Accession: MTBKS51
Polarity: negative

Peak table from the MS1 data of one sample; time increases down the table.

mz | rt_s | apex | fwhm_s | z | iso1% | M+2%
712.551 | 1061 | 8.3e0 | 5 | - | - | -
572.425 | 1062 | 2.4e1 | 7 | - | - | -
221.804 | 1062 | 1.7e1 | 3 | - | - | -
871.659 | 1062 | 1.6e1 | 4 | - | - | -
701.499 | 1062 | 1.4e1 | 3 | - | - | -
296.790 | 1062 | 8.1e0 | 5 | - | - | -
368.979 | 1062 | 1.4e1 | 4 | - | - | -
637.157 | 1062 | 1.3e1 | 3 | - | - | -
187.944 | 1062 | 5.1e0 | 4 | - | - | -
681.501 | 1063 | 2.1e1 | 3 | - | - | -
101.930 | 1063 | 3.9e1 | 3 | - | - | -
467.321 | 1063 | 2.2e1 | 6 | - | - | -
887.666 | 1063 | 1.6e1 | 10 | - | - | -
714.186 | 1063 | 1.0e1 | 3 | - | - | -
715.461 | 1063 | 5.9e0 | 4 | - | - | -
872.641 | 1064 | 1.3e1 | 6 | - | - | -
614.420 | 1064 | 2.6e1 | 5 | - | - | -
466.352 | 1064 | 1.9e1 | 3 | - | - | -
139.940 | 1064 | 1.2e1 | 3 | - | - | -
627.447 | 1064 | 1.1e1 | 3 | - | - | -
613.422 | 1065 | 3.7e1 | 4 | - | - | -
201.856 | 1065 | 1.9e1 | 4 | - | - | -
916.688 | 1065 | 1.7e1 | 3 | - | - | -
667.506 | 1065 | 1.7e1 | 5 | - | - | -
182.991 | 1065 | 1.4e1 | 7 | - | - | -
573.424 | 1065 | 1.4e1 | 2 | - | - | -
723.571 | 1065 | 2.2e1 | 5 | - | - | -
452.329 | 1065 | 1.9e1 | 7 | - | - | -
135.894 | 1067 | 1.7e1 | 3 | - | - | -
184.869 | 1067 | 1.1e1 | 5 | - | - | -
118.931 | 1067 | 1.1e1 | 10 | - | - | -
306.816 | 1067 | 7.1e0 | 3 | - | - | -
406.271 | 1067 | 3.3e1 | 4 | - | - | -
764.572 | 1067 | 3.0e1 | 4 | - | - | -
122.894 | 1072 | 3.1e1 | 5 | - | - | -
235.781 | 1073 | 3.7e1 | 3 | - | - | -
157.864 | 1074 | 3.5e1 | 4 | - | - | -
258.798 | 1074 | 3.1e1 | 3 | - | - | -
190.833 | 1074 | 2.0e1 | 4 | - | - | -
289.799 | 1074 | 3.8e1 | 6 | - | - | -
129.870 | 1074 | 3.6e1 | 6 | - | - | -
404.726 | 1074 | 2.8e1 | 3 | - | - | -
159.861 | 1074 | 2.5e1 | 5 | - | - | -
242.806 | 1075 | 2.7e1 | 3 | - | - | -
130.879 | 1075 | 1.9e1 | 4 | - | - | -
135.904 | 1075 | 3.3e1 | 7 | - | - | -
299.825 | 1075 | 2.9e1 | 5 | - | - | -
252.833 | 1076 | 4.1e1 | 5 | - | - | -
138.904 | 1076 | 2.9e1 | 9 | - | - | -
369.755 | 1076 | 2.6e1 | 5 | - | - | -
515.681 | 1077 | 3.4e1 | 3 | - | - | -
443.752 | 1077 | 2.7e1 | 3 | - | - | -
673.645 | 1077 | 1.9e1 | 4 | - | - | -
617.633 | 1077 | 1.4e1 | 4 | - | - | -
134.871 | 1077 | 3.5e1 | 4 | - | - | -
391.791 | 1077 | 2.5e1 | 6 | - | - | -
459.749 | 1077 | 2.5e1 | 4 | - | - | -
117.930 | 1077 | 2.5e1 | 3 | - | - | -
538.710 | 1077 | 2.0e1 | 11 | - | - | -
670.636 | 1077 | 1.8e1 | 4 | - | - | -
843.503 | 1077 | 1.7e1 | 6 | - | - | -
531.689 | 1078 | 4.2e1 | 5 | - | - | -
685.630 | 1078 | 3.1e1 | 5 | - | - | -
467.774 | 1078 | 3.0e1 | 4 | - | - | -
655.641 | 1078 | 2.2e1 | 4 | - | - | -
254.830 | 1078 | 1.9e1 | 5 | - | - | -
837.511 | 1078 | 1.0e1 | 4 | - | - | -
100.930 | 1078 | 2.8e1 | 5 | - | - | -
802.556 | 1078 | 2.3e1 | 4 | - | - | -
455.778 | 1078 | 2.0e1 | 3 | - | - | -
162.936 | 1078 | 1.8e1 | 6 | - | - | -
103.920 | 1079 | 3.4e1 | 11 | - | - | -
761.592 | 1079 | 3.1e1 | 5 | - | - | -
129.884 | 1079 | 2.1e1 | 8 | - | - | -
418.790 | 1079 | 2.0e1 | 4 | - | - | -
767.533 | 1079 | 1.8e1 | 5 | - | - | -
638.645 | 1079 | 3.9e1 | 5 | - | - | -
375.792 | 1079 | 2.3e1 | 5 | - | - | -
171.876 | 1079 | 1.8e1 | 12 | - | - | -
105.936 | 1079 | 1.6e1 | 4 | - | - | -
642.645 | 1080 | 3.6e1 | 11 | - | - | -
363.792 | 1080 | 2.6e1 | 7 | - | - | -
679.616 | 1080 | 2.4e1 | 4 | - | - | -
535.705 | 1080 | 2.2e1 | 5 | - | - | -
815.552 | 1080 | 9.3e0 | 6 | - | - | -
706.607 | 1080 | 2.7e1 | 6 | - | - | -
508.710 | 1080 | 2.2e1 | 6 | - | - | -
905.490 | 1080 | 1.1e1 | 5 | - | - | -
491.715 | 1080 | 9.1e0 | 5 | - | - | -
605.656 | 1081 | 2.5e1 | 6 | - | - | -
728.609 | 1081 | 2.3e1 | 4 | - | - | -
332.807 | 1081 | 2.2e1 | 3 | - | - | -
599.692 | 1081 | 2.2e1 | 5 | - | - | -
378.789 | 1081 | 1.5e1 | 6 | - | - | -
515.691 | 1081 | 3.2e1 | 4 | - | - | -
290.801 | 1081 | 2.3e1 | 3 | - | - | -
703.623 | 1081 | 2.1e1 | 7 | - | - | -
720.585 | 1081 | 1.5e1 | 4 | - | - | -
445.745 | 1081 | 1.1e1 | 4 | - | - | -
658.646 | 1082 | 3.8e1 | 4 | - | - | -
788.580 | 1082 | 2.5e1 | 5 | - | - | -
757.580 | 1082 | 2.1e1 | 4 | - | - | -
667.619 | 1082 | 1.7e1 | 5 | - | - | -
569.689 | 1082 | 1.5e1 | 4 | - | - | -
639.658 | 1082 | 1.3e1 | 2 | - | - | -
823.557 | 1082 | 1.1e1 | 5 | - | - | -
626.651 | 1082 | 2.3e1 | 4 | - | - | -
571.705 | 1082 | 2.0e1 | 5 | - | - | -
182.900 | 1082 | 1.9e1 | 5 | - | - | -
380.790 | 1082 | 1.7e1 | 3 | - | - | -
294.841 | 1083 | 1.0e1 | 4 | - | - | -
681.640 | 1083 | 2.6e1 | 3 | - | - | -
655.636 | 1083 | 2.3e1 | 4 | - | - | -
391.729 | 1083 | 1.4e1 | 5 | - | - | -
308.858 | 1083 | 1.4e1 | 3 | - | - | -
769.597 | 1083 | 1.1e1 | 4 | - | - | -
539.721 | 1084 | 2.5e1 | 3 | - | - | -
219.875 | 1084 | 2.0e1 | 6 | - | - | -
482.781 | 1084 | 1.6e1 | 3 | - | - | -
230.866 | 1084 | 1.5e1 | 3 | - | - | -
580.713 | 1084 | 1.4e1 | 5 | - | - | -
651.629 | 1084 | 1.1e1 | 8 | - | - | -
362.792 | 1084 | 2.6e1 | 5 | - | - | -
572.699 | 1084 | 2.3e1 | 3 | - | - | -
759.590 | 1084 | 2.2e1 | 5 | - | - | -
290.796 | 1084 | 2.1e1 | 3 | - | - | -
332.793 | 1084 | 2.0e1 | 5 | - | - | -
260.866 | 1084 | 1.9e1 | 5 | - | - | -
387.792 | 1084 | 1.4e1 | 4 | - | - | -
557.704 | 1084 | 1.3e1 | 2 | - | - | -
478.715 | 1084 | 1.1e1 | 5 | - | - | -
671.644 | 1085 | 3.3e1 | 7 | - | - | -
638.655 | 1085 | 2.0e1 | 5 | - | - | -
162.939 | 1085 | 1.2e1 | 6 | - | - | -
492.722 | 1085 | 2.5e1 | 5 | - | - | -
319.801 | 1085 | 1.7e1 | 6 | - | - | -
609.644 | 1086 | 1.9e1 | 4 | - | - | -
621.646 | 1086 | 1.5e1 | 3 | - | - | -
625.647 | 1086 | 1.9e1 | 4 | - | - | -
650.654 | 1086 | 1.4e1 | 4 | - | - | -
675.619 | 1086 | 1.2e1 | 4 | - | - | -
461.722 | 1086 | 7.1e0 | 4 | - | - | -
152.894 | 1087 | 2.1e1 | 4 | - | - | -
605.665 | 1087 | 2.1e1 | 4 | - | - | -
521.727 | 1087 | 2.0e1 | 4 | - | - | -
335.790 | 1087 | 2.0e1 | 5 | - | - | -
190.873 | 1087 | 1.6e1 | 7 | - | - | -
101.948 | 1087 | 1.2e1 | 6 | - | - | -
144.944 | 1087 | 9.4e0 | 5 | - | - | -
178.979 | 1087 | 6.1e0 | 4 | - | - | -
759.568 | 1087 | 2.3e1 | 5 | - | - | -
554.712 | 1087 | 2.0e1 | 6 | - | - | -
100.952 | 1087 | 1.4e1 | 4 | - | - | -
450.711 | 1087 | 1.0e1 | 3 | - | - | -
576.672 | 1088 | 1.9e1 | 4 | - | - | -
626.624 | 1088 | 1.3e1 | 4 | - | - | -
630.650 | 1088 | 1.1e1 | 5 | - | - | -
447.735 | 1088 | 9.2e0 | 3 | - | - | -
835.521 | 1088 | 6.0e0 | 4 | - | - | -
364.799 | 1089 | 2.4e1 | 6 | - | - | -
130.890 | 1089 | 1.5e1 | 5 | - | - | -
264.865 | 1089 | 1.5e1 | 4 | - | - | -
347.794 | 1089 | 1.4e1 | 5 | - | - | -
430.747 | 1089 | 8.1e0 | 5 | - | - | -
792.556 | 1089 | 7.1e0 | 4 | - | - | -
658.655 | 1089 | 2.0e1 | 7 | - | - | -
683.657 | 1089 | 1.0e1 | 3 | - | - | -
254.831 | 1089 | 9.0e0 | 3 | - | - | -
755.576 | 1090 | 1.3e1 | 5 | - | - | -
800.570 | 1090 | 5.1e0 | 5 | - | - | -
135.903 | 1090 | 9.1e0 | 3 | - | - | -
152.897 | 1091 | 2.9e1 | 11 | - | - | -
369.749 | 1091 | 1.0e1 | 6 | - | - | -
104.929 | 1091 | 7.1e0 | 5 | - | - | -
336.859 | 1092 | 1.8e1 | 3 | - | - | -
379.771 | 1092 | 1.5e1 | 6 | - | - | -
573.699 | 1092 | 6.1e0 | 4 | - | - | -
395.774 | 1092 | 7.1e0 | 3 | - | - | -
488.738 | 1093 | 6.1e0 | 5 | - | - | -
580.696 | 1093 | 5.1e0 | 3 | - | - | -
586.700 | 1093 | 1.1e1 | 6 | - | - | -
118.944 | 1093 | 1.0e1 | 2 | - | - | -
299.819 | 1093 | 6.1e0 | 5 | - | - | -
671.643 | 1094 | 1.4e1 | 3 | - | - | -
186.870 | 1094 | 6.6e0 | 4 | - | - | -
639.621 | 1094 | 6.1e0 | 4 | - | - | -
116.925 | 1094 | 1.3e1 | 5 | - | - | -
196.891 | 1094 | 5.1e0 | 4 | - | - | -
159.891 | 1095 | 8.1e0 | 4 | - | - | -
157.932 | 1095 | 5.1e0 | 6 | - | - | -
161.882 | 1095 | 9.1e0 | 4 | - | - | -
363.792 | 1095 | 9.1e0 | 5 | - | - | -
308.876 | 1095 | 3.0e0 | 3 | - | - | -
136.909 | 1096 | 8.1e0 | 3 | - | - | -
685.623 | 1096 | 6.1e0 | 4 | - | - | -
171.874 | 1096 | 1.1e1 | 7 | - | - | -
523.693 | 1096 | 7.1e0 | 4 | - | - | -
134.985 | 1097 | 1.1e1 | 8 | - | - | -
407.712 | 1097 | 6.1e0 | 3 | - | - | -
146.890 | 1097 | 5.6e0 | 3 | - | - | -
132.906 | 1097 | 5.1e0 | 5 | - | - | -
352.849 | 1097 | 3.1e1 | 12 | - | - | -
116.929 | 1097 | 2.3e1 | 5 | - | - | -
656.693 | 1097 | 1.0e1 | 7 | - | - | -
435.716 | 1097 | 1.0e1 | 6 | - | - | -
342.807 | 1098 | 8.1e0 | 3 | - | - | -
305.862 | 1098 | 9.1e0 | 5 | - | - | -
650.650 | 1098 | 7.1e0 | 5 | - | - | -
508.690 | 1098 | 5.6e0 | 4 | - | - | -
453.781 | 1099 | 2.0e1 | 4 | - | - | -
145.931 | 1099 | 1.9e1 | 2 | - | - | -
129.883 | 1099 | 1.3e1 | 5 | - | - | -
714.598 | 1099 | 4.1e0 | 4 | - | - | -
103.920 | 1099 | 2.1e1 | 21 | - | - | -
671.634 | 1099 | 1.2e1 | 6 | - | - | -
178.978 | 1099 | 1.0e1 | 10 | - | - | -
134.993 | 1099 | 9.7e0 | 5 | - | - | -
323.899 | 1099 | 3.0e0 | 5 | - | - | -
303.866 | 1100 | 1.2e1 | 7 | - | - | -
103.949 | 1100 | 5.1e0 | 4 | - | - | -
422.748 | 1101 | 8.1e0 | 4 | - | - | -
144.892 | 1101 | 5.1e0 | 6 | - | - | -
274.860 | 1101 | 3.0e0 | 3 | - | - | -
144.954 | 1101 | 7.1e0 | 4 | - | - | -
270.828 | 1101 | 4.1e0 | 3 | - | - | -
136.905 | 1102 | 6.1e0 | 4 | - | - | -
188.931 | 1102 | 6.1e0 | 5 | - | - | -
328.819 | 1102 | 4.1e0 | 6 | - | - | -
469.770 | 1103 | 1.3e1 | 6 | - | - | -
508.724 | 1103 | 4.1e0 | 5 | - | - | -
174.873 | 1104 | 1.6e1 | 3 | - | - | -
103.923 | 1104 | 1.3e1 | 5 | - | - | -
379.782 | 1104 | 1.1e1 | 4 | - | - | -
150.919 | 1104 | 9.1e0 | 5 | - | - | -
603.635 | 1104 | 6.0e0 | 3 | - | - | -
118.941 | 1104 | 5.1e0 | 5 | - | - | -
218.872 | 1104 | 2.3e1 | 7 | - | - | -
186.870 | 1104 | 1.1e1 | 4 | - | - | -
335.784 | 1104 | 9.1e0 | 3 | - | - | -
611.729 | 1104 | 4.3e0 | 5 | - | - | -
440.747 | 1104 | 3.0e0 | 4 | - | - | -
152.896 | 1105 | 1.6e1 | 7 | - | - | -
364.803 | 1105 | 1.0e1 | 4 | - | - | -
457.753 | 1105 | 9.1e0 | 4 | - | - | -
132.866 | 1105 | 5.9e0 | 7 | - | - | -
206.924 | 1105 | 5.1e0 | 3 | - | - | -
229.017 | 1105 | 4.1e0 | 4 | - | - | -
101.941 | 1105 | 9.1e0 | 4 | - | - | -
158.889 | 1105 | 5.4e0 | 4 | - | - | -
182.899 | 1105 | 3.0e0 | 3 | - | - | -
408.794 | 1106 | 1.0e1 | 6 | - | - | -
162.986 | 1106 | 9.1e0 | 5 | - | - | -
683.655 | 1106 | 5.1e0 | 3 | - | - | -
215.869 | 1106 | 5.1e0 | 3 | - | - | -
802.564 | 1106 | 3.0e0 | 3 | - | - | -
105.932 | 1106 | 7.1e0 | 3 | - | - | -
262.857 | 1107 | 2.8e1 | 6 | - | - | -
346.789 | 1107 | 7.1e0 | 4 | - | - | -
100.954 | 1107 | 6.2e0 | 5 | - | - | -
171.873 | 1107 | 6.1e0 | 3 | - | - | -
157.928 | 1107 | 2.0e0 | 5 | - | - | -
148.946 | 1107 | 2.0e0 | 6 | - | - | -
159.889 | 1107 | 1.1e1 | 2 | - | - | -
207.931 | 1107 | 6.1e0 | 3 | - | - | -
253.838 | 1107 | 6.1e0 | 6 | - | - | -
613.693 | 1107 | 4.3e0 | 5 | - | - | -
581.698 | 1107 | 4.1e0 | 4 | - | - | -
543.723 | 1107 | 4.1e0 | 3 | - | - | -
143.894 | 1107 | 3.0e0 | 3 | - | - | -
719.592 | 1107 | 3.0e0 | 3 | - | - | -
697.563 | 1107 | 2.0e0 | 7 | - | - | -
134.872 | 1108 | 7.1e0 | 6 | - | - | -
165.900 | 1108 | 5.4e0 | 4 | - | - | -
162.893 | 1108 | 1.6e1 | 15 | - | - | -
146.885 | 1108 | 6.1e0 | 8 | - | - | -
219.881 | 1109 | 8.1e0 | 6 | - | - | -
369.739 | 1109 | 3.0e0 | 6 | - | - | -
147.899 | 1109 | 3.0e0 | 3 | - | - | -
588.670 | 1109 | 2.0e0 | 4 | - | - | -
217.858 | 1109 | 2.6e1 | 2 | - | - | -
114.941 | 1109 | 5.1e0 | 2 | - | - | -
706.618 | 1109 | 3.0e0 | 4 | - | - | -
248.858 | 1109 | 2.0e0 | 4 | - | - | -
174.880 | 1110 | 1.6e1 | 11 | - | - | -
117.934 | 1110 | 9.1e0 | 6 | - | - | -
506.711 | 1110 | 3.0e0 | 5 | - | - | -
401.814 | 1111 | 5.1e0 | 5 | - | - | -
103.952 | 1111 | 5.1e0 | 5 | - | - | -
136.873 | 1111 | 3.0e0 | 2 | - | - | -
152.892 | 1111 | 1.7e1 | 5 | - | - | -
118.994 | 1111 | 1.2e1 | 7 | - | - | -
500.735 | 1111 | 6.1e0 | 9 | - | - | -
490.729 | 1111 | 3.0e0 | 3 | - | - | -
564.701 | 1111 | 3.0e0 | 3 | - | - | -
105.937 | 1112 | 7.9e0 | 6 | - | - | -
180.899 | 1112 | 7.9e0 | 6 | - | - | -
538.740 | 1112 | 4.1e0 | 3 | - | - | -
291.797 | 1112 | 3.0e0 | 2 | - | - | -
165.913 | 1112 | 3.0e0 | 4 | - | - | -
115.920 | 1112 | 8.1e0 | 6 | - | - | -
220.877 | 1112 | 4.1e0 | 3 | - | - | -
759.516 | 1112 | 4.1e0 | 3 | - | - | -
156.893 | 1113 | 1.2e1 | 4 | - | - | -
262.858 | 1113 | 2.7e1 | 5 | - | - | -
217.862 | 1113 | 2.5e1 | 7 | - | - | -
557.672 | 1113 | 4.1e0 | 4 | - | - | -
207.927 | 1113 | 4.1e0 | 4 | - | - | -
717.653 | 1113 | 3.0e0 | 5 | - | - | -
307.855 | 1114 | 2.3e1 | 3 | - | - | -
134.989 | 1114 | 1.0e1 | 5 | - | - | -
470.759 | 1114 | 4.1e0 | 3 | - | - | -
667.619 | 1114 | 2.0e0 | 4 | - | - | -
145.932 | 1114 | 2.0e1 | 13 | - | - | -
183.015 | 1114 | 1.6e1 | 5 | - | - | -
118.988 | 1114 | 6.9e0 | 5 | - | - | -
206.973 | 1115 | 1.8e1 | 5 | - | - | -
160.897 | 1115 | 1.2e1 | 6 | - | - | -
100.937 | 1115 | 1.0e1 | 2 | - | - | -
385.797 | 1115 | 3.9e0 | 4 | - | - | -
412.737 | 1115 | 3.0e0 | 4 | - | - | -
235.921 | 1115 | 7.1e0 | 4 | - | - | -
186.880 | 1116 | 9.1e0 | 6 | - | - | -
206.911 | 1116 | 7.1e0 | 5 | - | - | -
323.897 | 1116 | 5.7e0 | 3 | - | - | -
541.744 | 1116 | 5.2e0 | 5 | - | - | -
129.894 | 1116 | 5.1e0 | 5 | - | - | -
190.880 | 1116 | 4.1e0 | 3 | - | - | -
143.902 | 1116 | 4.1e0 | 4 | - | - | -
116.932 | 1117 | 1.3e1 | 5 | - | - | -
159.891 | 1118 | 8.1e0 | 3 | - | - | -
229.021 | 1118 | 4.1e0 | 4 | - | - | -
435.793 | 1118 | 4.1e0 | 6 | - | - | -
115.920 | 1118 | 1.1e1 | 4 | - | - | -
498.723 | 1118 | 7.1e0 | 6 | - | - | -
180.904 | 1118 | 6.1e0 | 5 | - | - | -
176.856 | 1118 | 3.0e0 | 4 | - | - | -
777.505 | 1118 | 2.0e0 | 5 | - | - | -
424.804 | 1119 | 5.1e0 | 5 | - | - | -
230.869 | 1119 | 5.1e0 | 5 | - | - | -
178.980 | 1119 | 9.4e0 | 12 | - | - | -
418.791 | 1119 | 3.0e0 | 6 | - | - | -
724.532 | 1119 | 2.0e0 | 3 | - | - | -
160.892 | 1120 | 1.4e1 | 4 | - | - | -
114.953 | 1120 | 6.1e0 | 6 | - | - | -
103.955 | 1120 | 4.1e0 | 6 | - | - | -
221.846 | 1120 | 2.0e0 | 4 | - | - | -
138.013 | 1120 | 4.1e0 | 4 | - | - | -
202.927 | 1120 | 2.0e0 | 4 | - | - | -
183.015 | 1121 | 1.5e1 | 3 | - | - | -
103.918 | 1121 | 1.5e1 | 8 | - | - | -
134.871 | 1121 | 5.1e0 | 8 | - | - | -
175.876 | 1121 | 3.0e0 | 5 | - | - | -
128.931 | 1121 | 3.0e0 | 5 | - | - | -
363.785 | 1122 | 6.1e0 | 4 | - | - | -
105.929 | 1122 | 4.1e0 | 5 | - | - | -
217.861 | 1122 | 2.0e1 | 6 | - | - | -
156.894 | 1122 | 1.0e1 | 4 | - | - | -
144.890 | 1122 | 5.1e0 | 5 | - | - | -
190.877 | 1123 | 8.1e0 | 4 | - | - | -
588.734 | 1123 | 2.0e0 | 4 | - | - | -
159.899 | 1123 | 8.1e0 | 6 | - | - | -
263.864 | 1124 | 1.4e1 | 3 | - | - | -
152.898 | 1124 | 1.3e1 | 6 | - | - | -
186.887 | 1124 | 3.0e0 | 7 | - | - | -
168.889 | 1124 | 3.0e0 | 4 | - | - | -
554.758 | 1124 | 4.1e0 | 4 | - | - | -
269.819 | 1124 | 3.0e0 | 4 | - | - | -
100.956 | 1124 | 3.0e0 | 6 | - | - | -
175.867 | 1125 | 5.1e0 | 4 | - | - | -
165.911 | 1125 | 3.0e0 | 5 | - | - | -
385.743 | 1125 | 3.0e0 | 4 | - | - | -
118.993 | 1125 | 1.4e1 | 6 | - | - | -
655.622 | 1125 | 3.4e0 | 6 | - | - | -
291.805 | 1125 | 3.0e0 | 5 | - | - | -
375.822 | 1126 | 2.0e0 | 5 | - | - | -
262.863 | 1126 | 1.9e1 | 12 | - | - | -
134.986 | 1126 | 1.5e1 | 13 | - | - | -
100.956 | 1126 | 3.0e0 | 6 | - | - | -
245.809 | 1127 | 2.0e0 | 5 | - | - | -
162.891 | 1127 | 2.3e1 | 6 | - | - | -
162.984 | 1127 | 1.3e1 | 4 | - | - | -
467.771 | 1127 | 5.4e0 | 7 | - | - | -
180.896 | 1127 | 3.0e0 | 4 | - | - | -
103.924 | 1128 | 1.3e1 | 4 | - | - | -
156.891 | 1128 | 9.1e0 | 6 | - | - | -
187.880 | 1128 | 5.1e0 | 5 | - | - | -
104.927 | 1128 | 3.0e0 | 4 | - | - | -
510.744 | 1128 | 2.0e0 | 5 | - | - | -
145.933 | 1129 | 8.3e0 | 4 | - | - | -
245.797 | 1129 | 2.0e0 | 3 | - | - | -
347.811 | 1129 | 3.0e0 | 4 | - | - | -
190.883 | 1130 | 4.1e0 | 5 | - | - | -
146.943 | 1130 | 2.5e1 | 4 | - | - | -
334.776 | 1130 | 4.1e0 | 5 | - | - | -
234.917 | 1130 | 4.1e0 | 5 | - | - | -
534.740 | 1130 | 2.0e0 | 4 | - | - | -
159.893 | 1131 | 8.2e0 | 8 | - | - | -
152.894 | 1131 | 8.1e0 | 4 | - | - | -
132.875 | 1131 | 4.1e0 | 5 | - | - | -
180.838 | 1131 | 2.0e0 | 4 | - | - | -
